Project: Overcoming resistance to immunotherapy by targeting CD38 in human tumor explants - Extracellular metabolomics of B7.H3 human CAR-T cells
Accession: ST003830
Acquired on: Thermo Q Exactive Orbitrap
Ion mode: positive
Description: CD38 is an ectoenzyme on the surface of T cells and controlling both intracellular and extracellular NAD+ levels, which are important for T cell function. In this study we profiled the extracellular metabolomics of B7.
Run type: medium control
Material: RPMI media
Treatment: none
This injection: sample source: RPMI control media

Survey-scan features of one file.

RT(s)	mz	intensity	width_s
363	86.076	8.2e5	24
363	291.203	5.7e5	10
364	200.165	3.4e6	52
364	132.143	1.7e6	8
364	118.053	1.6e6	11
364	80.050	1.2e6	18
364	118.093	1.1e6	18
365	112.087	1.6e6	5
365	118.121	1.5e6	15
365	118.073	1.0e6	10
365	118.097	3.7e5	18
365	212.103	3.6e5	16
366	120.093	1.2e6	16
367	257.147	1.3e6	16
367	156.042	7.9e5	22
367	214.101	7.4e5	24
368	140.068	2.0e6	26
368	234.149	4.6e5	22
368	514.313	3.9e5	9
371	90.066	8.2e5	11
371	276.108	6.2e5	14
371	151.065	4.1e5	6
371	337.162	3.6e5	15
372	73.076	1.5e6	8
372	248.149	1.2e6	13
372	228.098	5.3e5	17
372	277.103	4.5e5	18
372	296.124	4.3e5	20
373	86.100	6.3e5	23
373	115.054	5.2e5	8
373	74.024	4.3e5	7
374	322.107	1.7e6	11
375	377.146	1.2e6	13
375	130.065	1.0e6	21
375	207.104	9.3e5	18
375	188.140	4.0e5	13
376	132.081	3.1e6	17
376	170.060	2.1e6	18
376	205.087	9.6e5	18
376	150.107	8.3e5	23
